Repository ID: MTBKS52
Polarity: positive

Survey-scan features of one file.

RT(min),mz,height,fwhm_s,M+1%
4.00,113.962,4.7e1,13,-
4.00,159.960,1.6e1,4,-
4.01,110.020,1.0e1,3,-
4.02,130.965,4.8e1,23,-
4.02,111.979,1.5e1,9,-
4.02,114.966,1.2e1,5,-
4.02,112.013,1.0e1,3,-
4.03,209.151,4.1e1,3,-
4.03,159.966,8.3e0,5,-
4.03,191.142,2.5e1,2,-
4.03,156.964,1.0e1,6,-
4.03,115.959,8.8e0,6,-
4.04,652.803,5.3e1,3,53
4.04,128.950,4.1e1,16,-
4.05,665.075,2.0e1,4,-
4.06,451.124,2.2e1,4,-
4.06,115.964,1.0e1,7,-
4.09,787.215,5.0e1,4,-
4.11,157.995,1.0e1,4,-
4.12,145.928,1.3e1,5,-
4.12,450.780,1.0e1,4,-
4.13,141.956,2.8e1,11,-
4.13,322.167,1.9e1,3,-
4.13,169.973,8.1e0,6,-
4.14,151.036,2.3e1,4,-
4.14,110.015,1.0e1,3,-
4.15,1151.276,6.2e1,3,-
4.15,619.063,5.8e1,3,30
4.15,330.543,2.6e1,4,-
4.15,158.001,1.6e1,4,-
4.16,592.099,6.6e1,4,-
4.16,310.036,3.7e1,3,-
4.16,1185.203,1.9e1,4,-
4.17,1184.225,4.2e1,4,66
4.17,593.111,2.7e1,5,-
4.17,445.109,2.6e1,4,-
4.17,331.550,1.4e1,4,-
4.19,199.057,1.1e1,3,-
4.20,181.046,3.5e1,3,-
4.20,563.193,2.3e1,4,-
4.21,757.215,2.7e1,3,-
4.21,177.051,1.2e1,3,-
4.22,117.937,9.1e0,6,-
4.24,113.964,5.1e1,6,-
4.24,111.017,3.2e1,9,-
4.24,112.958,1.7e1,7,-
4.24,115.964,8.7e0,9,-
4.29,598.598,5.6e1,4,-
4.29,1212.291,4.7e1,3,-
4.30,633.109,2.8e1,3,-
4.30,1836.389,2.4e1,2,-
4.30,536.214,2.2e1,3,-
4.30,738.070,1.3e1,2,-
4.30,946.648,1.1e1,2,-
4.30,145.925,1.2e1,5,-
4.30,112.015,9.1e0,4,-
4.33,100.507,1.1e1,3,-
4.35,141.955,2.9e1,6,-
4.35,110.015,1.3e1,6,-
4.36,741.213,3.5e1,4,-
4.37,114.970,1.5e1,3,-
4.38,105.031,2.8e1,3,-
4.38,147.044,1.8e1,4,-
4.39,664.068,2.5e1,3,-
4.40,795.147,1.0e1,4,-
4.41,802.190,1.3e1,4,-
4.41,819.195,3.9e1,7,-
4.41,577.143,2.0e1,6,-
4.42,1302.248,5.5e1,4,81
4.42,840.109,3.2e1,4,-
4.42,340.044,2.6e1,3,-
4.42,785.173,2.2e1,3,-
4.42,611.159,2.1e1,4,-
4.42,110.012,1.0e1,8,-
4.43,819.181,5.6e1,3,-
4.43,680.075,3.0e1,4,-
4.44,115.967,8.2e0,4,-
4.45,112.010,1.3e1,3,-
4.45,339.072,1.2e1,6,-
4.46,156.964,9.8e0,6,-
4.48,186.956,3.8e1,13,-
4.49,110.012,1.0e1,8,-
4.51,737.063,2.1e1,3,-
4.52,771.216,3.6e1,4,-
4.52,653.125,4.8e1,3,-
4.53,128.951,4.6e1,9,-
4.54,113.961,5.3e1,8,-
4.54,596.162,4.7e1,9,-
4.55,279.172,4.8e1,4,-
4.55,565.148,1.7e1,4,-
4.57,496.208,1.3e1,2,-
4.57,111.980,1.9e1,4,-
4.58,113.964,4.7e1,3,-
4.59,611.157,1.4e1,4,-
4.59,117.933,1.0e1,2,-
4.60,141.959,3.3e1,5,-
4.60,788.221,1.6e1,4,-
4.60,169.973,8.1e0,5,-
4.61,461.764,9.1e0,4,-
4.62,100.506,1.3e1,7,-
4.63,159.968,9.1e0,6,-
4.63,163.134,2.6e1,4,-
4.65,670.162,2.0e1,3,-
4.65,112.954,1.0e1,5,-
4.66,538.216,6.8e1,4,46
4.66,137.056,3.0e1,2,-
4.67,593.141,6.1e1,4,-
4.67,552.236,9.5e0,4,-
4.68,147.042,6.2e1,3,-
4.68,595.160,5.7e1,3,-
4.68,165.051,1.0e1,3,-
4.69,540.230,4.7e1,3,-
4.69,115.964,1.1e1,5,-
4.69,114.970,8.9e0,6,-
4.70,545.196,4.1e1,2,-
4.70,360.147,2.5e1,4,-
4.73,149.948,8.1e0,3,-
4.74,128.952,5.5e1,7,-
4.74,157.998,1.5e1,5,-
4.74,143.955,1.0e1,7,-
4.74,558.162,9.1e0,2,-
4.74,437.981,2.0e1,5,-
4.74,115.959,1.1e1,8,-
4.74,169.979,1.0e1,5,-
4.75,655.183,5.0e1,3,-
4.75,159.960,1.5e1,3,-
4.75,112.956,1.1e1,12,-
4.77,111.019,3.5e1,4,-
4.77,145.929,1.3e1,9,-
4.79,111.983,1.5e1,4,-
4.80,595.156,5.5e1,6,-
4.80,110.015,1.5e1,11,-
4.80,578.146,1.2e1,10,-
4.83,112.012,1.8e1,4,-
4.83,463.124,1.1e1,4,-
4.84,141.957,3.8e1,34,-
4.85,855.132,6.1e1,4,-
4.85,139.986,1.1e1,4,-
4.85,625.250,9.1e0,4,-
4.86,177.053,6.1e1,4,-
4.86,147.042,3.4e1,2,-
4.86,1565.315,3.0e1,3,-
4.87,1595.341,3.9e1,4,-
4.87,648.061,3.5e1,2,-
4.87,798.151,3.1e1,2,-
4.87,1541.389,3.0e1,3,-
4.87,764.191,2.1e1,4,-
4.87,1624.325,1.9e1,3,-
4.87,786.173,1.9e1,3,-
4.87,812.679,1.6e1,6,-
4.88,797.667,2.6e1,3,-
4.88,1597.327,1.8e1,3,-
4.89,770.214,5.3e1,3,-
4.89,413.561,1.8e1,3,-
4.89,796.138,1.5e1,4,-
4.89,433.107,1.3e1,4,-
4.90,624.274,2.4e1,3,-
4.90,625.166,2.3e1,6,-
4.90,114.967,1.0e1,3,-
4.90,651.067,1.0e1,4,-
4.90,111.016,3.9e1,12,-
4.90,525.115,1.0e1,3,-
4.91,347.070,6.8e1,3,-
4.91,385.130,5.9e1,3,-
4.91,677.158,2.9e1,2,-
4.91,851.259,1.8e1,5,-
4.92,186.954,4.2e1,27,-
4.94,100.507,1.3e1,10,-
4.94,175.142,1.2e1,2,-
4.96,225.076,1.5e1,3,-
4.97,595.161,5.0e1,9,-
4.97,182.188,5.0e1,5,-
4.97,567.166,4.1e1,5,-
4.97,579.169,2.5e1,4,-
4.97,273.167,1.9e1,5,-
4.98,355.111,2.1e1,4,-
5.00,624.270,2.5e1,5,-
5.01,115.963,1.5e1,6,-
5.01,773.204,1.0e1,6,-
5.01,111.981,2.4e1,4,-
5.01,672.177,1.3e1,7,-
5.02,156.959,1.2e1,3,-
5.03,772.195,2.0e1,5,-
5.03,701.155,1.6e1,5,-
5.04,110.018,1.5e1,20,-
5.05,594.269,2.5e1,6,-
5.06,589.176,1.5e1,4,-
5.06,110.015,1.3e1,4,-
5.07,610.159,2.6e1,3,-
5.08,156.968,1.0e1,3,-
5.09,347.072,3.6e1,3,-
5.10,111.980,1.7e1,4,-
5.11,307.103,3.1e1,4,-
5.11,163.057,1.6e1,3,-
5.12,401.159,1.0e1,4,-
5.13,115.965,1.4e1,4,-
5.15,112.013,2.3e1,5,-
5.18,112.954,1.7e1,7,-
5.18,594.260,1.9e1,2,-
5.19,141.957,3.7e1,8,-
